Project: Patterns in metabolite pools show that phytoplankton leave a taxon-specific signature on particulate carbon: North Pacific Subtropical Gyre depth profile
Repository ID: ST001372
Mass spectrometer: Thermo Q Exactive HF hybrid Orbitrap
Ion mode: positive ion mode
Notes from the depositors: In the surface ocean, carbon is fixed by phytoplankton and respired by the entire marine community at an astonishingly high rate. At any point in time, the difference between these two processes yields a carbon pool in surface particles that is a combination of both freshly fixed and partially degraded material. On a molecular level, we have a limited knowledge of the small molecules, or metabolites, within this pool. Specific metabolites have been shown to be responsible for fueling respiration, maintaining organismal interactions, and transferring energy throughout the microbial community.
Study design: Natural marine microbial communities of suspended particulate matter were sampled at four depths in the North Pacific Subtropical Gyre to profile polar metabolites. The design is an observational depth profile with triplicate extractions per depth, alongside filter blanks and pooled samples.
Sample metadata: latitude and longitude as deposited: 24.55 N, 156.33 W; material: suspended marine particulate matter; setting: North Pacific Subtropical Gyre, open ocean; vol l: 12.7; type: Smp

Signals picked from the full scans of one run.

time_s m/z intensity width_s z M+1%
245 171.102 4.4e4 6 - -
246 350.218 1.1e5 4 - -
246 287.149 8.7e4 5 - -
247 141.047 4.1e5 1 - -
247 111.044 2.2e5 1 - -
247 115.039 1.5e5 2 - -
247 129.055 1.4e5 3 - -
247 126.055 1.2e5 1 - -
247 145.050 1.0e5 1 - -
248 111.081 4.4e4 4 - -
249 343.137 1.1e5 3 - -
249 476.307 7.3e4 3 - -
249 338.181 4.9e4 3 - -
249 279.171 8.3e4 4 - -
249 366.213 5.2e4 3 - -
249 260.001 4.2e4 124 - -
251 257.136 5.0e4 6 - -
251 213.283 3.9e4 8 - -
252 158.003 7.5e4 281 - -
252 274.090 7.2e4 12 - -
252 214.901 3.9e4 8 - -
252 214.115 5.1e4 37 - -
252 320.724 4.4e4 3 - -
252 144.982 2.1e5 4 - -
252 216.096 1.4e5 15 - -
252 227.164 4.5e4 14 - -
252 313.144 3.9e4 37 - -
253 231.116 2.8e5 1 - -
253 146.980 8.4e4 4 - -
253 171.102 4.7e4 9 - -
253 178.036 4.3e4 7 - -
253 490.286 4.5e4 2 - -
253 162.998 4.0e4 44 - -
254 127.039 5.7e5 1 - -
254 111.044 1.7e5 2 - -
254 405.135 2.0e5 3 - -
254 216.096 1.2e5 9 - -
254 260.067 5.1e4 3 - -
254 111.081 4.1e4 1 - -
254 252.080 1.9e5 3 2 20
254 382.150 1.5e5 3 - -
254 231.567 5.7e4 2 - -
255 384.162 1.9e5 2 - -
255 417.159 4.7e4 2 - -
255 488.307 4.7e5 2 1 17
255 443.249 4.1e5 2 1 20
255 465.231 4.1e5 2 1 20
255 123.046 5.5e4 15 - -
255 111.081 4.1e4 3 - -
255 141.047 4.6e5 1 - -
255 111.044 1.2e5 1 - -
255 145.050 1.2e5 5 - -
255 126.055 9.8e4 1 - -
256 468.245 6.5e4 3 - -
256 440.213 5.1e4 2 - -
256 241.102 4.4e4 2 - -
256 135.117 4.3e4 8 - -
256 143.040 1.9e5 282 - -
257 153.055 1.0e5 3 - -
257 191.164 1.7e5 3 - -
258 156.991 2.1e5 53 - -
260 188.564 2.0e5 54 - -
261 370.208 1.1e5 3 - -
261 394.208 7.8e4 3 - -
261 371.132 7.4e4 3 - -
261 474.255 4.1e4 2 - -
261 405.176 1.1e5 5 - -
262 188.564 1.5e5 6 - -
262 111.081 4.3e4 4 - -
262 141.047 3.7e5 2 - -
262 127.039 3.5e5 2 - -
262 145.050 5.6e4 2 - -
262 109.029 4.4e4 2 - -
263 123.046 4.8e4 3 - -
264 179.093 5.7e4 5 - -
265 183.138 7.4e4 6 - -
265 123.046 5.4e4 3 - -
265 447.184 6.8e4 3 - -
265 470.260 4.3e4 2 - -
266 141.047 4.8e5 1 1 8
266 231.116 2.7e5 1 - -
266 111.044 1.9e5 2 - -
266 129.055 1.6e5 1 - -
266 115.039 1.4e5 3 - -
266 99.045 1.2e5 2 - -
266 145.050 1.2e5 1 - -
266 216.096 1.0e5 7 - -
266 126.055 9.2e4 2 - -
266 171.102 5.6e4 25 - -
266 109.029 5.2e4 2 - -
267 260.128 8.1e4 3 - -
267 179.093 4.5e4 13 - -
268 348.156 9.2e4 3 - -
271 109.524 4.0e4 11 - -
272 394.208 5.0e4 4 - -
272 111.021 3.7e5 4 - -
272 359.170 1.1e5 4 1 19
272 216.096 8.5e4 8 - -
272 456.163 7.9e4 2 - -
272 301.128 4.0e4 4 - -
273 422.239 1.3e5 4 1 25
273 123.046 6.5e4 6 - -
274 185.154 5.9e4 5 - -
275 340.260 4.1e4 3 - -
275 217.180 6.5e4 5 - -
275 382.207 5.7e4 3 - -
275 123.046 5.5e4 5 - -
275 99.045 2.4e5 3 - -
275 303.144 6.3e4 3 - -
275 163.112 5.5e4 47 - -
275 364.197 4.2e4 3 - -
276 111.021 3.8e5 5 - -
276 180.054 7.8e4 3 - -
276 127.039 4.9e5 1 - -
276 141.047 2.9e5 2 1 9
276 396.223 7.0e4 3 - -
276 401.179 6.3e4 3 - -
276 126.055 6.3e4 2 - -
276 115.039 5.0e4 4 - -
276 145.050 4.8e4 4 - -
277 231.116 2.0e5 2 - -
277 129.055 5.2e4 3 - -
277 173.117 5.8e4 2 - -
279 216.096 8.1e4 6 - -
281 156.984 6.2e4 78 - -
281 111.021 3.9e5 5 - -
281 216.095 8.0e4 8 - -
281 384.223 4.3e4 2 - -
282 234.093 1.7e5 2 2 21
282 467.179 8.8e4 2 1 26
282 127.039 3.3e5 1 - -
282 123.046 7.4e4 5 - -
284 188.564 1.5e5 17 - -
284 111.021 3.5e5 2 - -
285 197.117 5.1e4 7 - -
285 313.126 1.2e5 3 - -
285 336.202 9.1e4 2 - -
285 216.095 8.5e4 21 - -
285 308.171 6.9e4 3 - -
286 173.117 5.3e4 5 - -
287 166.080 6.0e4 3 - -
287 111.021 3.8e5 5 - -
288 389.856 5.5e4 3 - -
289 123.046 7.0e4 2 - -
289 134.071 5.9e4 4 - -
290 141.047 2.8e5 1 1 8
290 145.050 5.3e4 2 - -
291 295.178 6.6e4 2 - -
291 442.229 5.8e4 2 - -
291 447.184 5.5e4 2 - -
291 419.191 4.2e4 8 - -
291 482.260 4.0e4 2 - -
293 141.047 5.9e5 1 - -
293 111.044 4.8e5 1 - -
293 110.060 2.6e5 1 - -
293 129.055 2.4e5 1 - -
293 126.055 2.3e5 1 - -
293 96.045 1.8e5 1 - -
293 99.045 1.7e5 1 - -
293 98.061 1.6e5 1 - -
293 112.076 1.4e5 1 - -
293 113.024 9.6e4 2 - -
293 128.071 9.6e4 2 - -
293 145.050 9.2e4 2 - -
293 114.055 9.1e4 2 - -
293 154.086 6.9e4 2 - -
293 144.066 5.7e4 1 - -
293 142.086 4.8e4 2 - -
293 132.102 4.2e4 2 - -
293 135.097 3.2e5 1 - -
293 197.154 1.1e5 9 - -
293 215.164 1.0e5 9 - -
293 183.138 7.2e4 5 - -
293 200.038 7.2e4 1 - -
293 134.090 1.9e5 1 - -
294 111.021 3.7e5 4 - -
294 123.046 7.0e4 5 - -
294 180.094 2.9e5 6 - -
294 489.197 4.0e4 10 - -
295 123.046 7.5e4 2 - -
295 296.052 4.7e4 6 - -
295 151.558 4.5e4 5 - -
295 213.092 4.1e4 5 - -
295 166.080 4.1e4 6 - -
295 171.568 6.4e5 5 2 13
295 182.108 4.9e5 5 1 10
295 277.056 7.6e4 5 - -
295 301.102 6.5e4 6 - -
295 440.171 4.5e4 4 1 39
295 212.165 4.1e4 2 - -
295 122.089 3.9e4 5 - -
295 111.021 3.6e5 2 - -
295 306.081 1.7e5 5 1 14
295 317.075 1.5e5 5 - -
295 265.055 9.4e4 5 - -
295 172.070 8.5e4 5 - -
295 197.097 6.0e4 5 - -
295 171.065 4.6e4 5 - -
295 281.027 4.3e4 4 - -
296 134.090 6.1e5 5 - -
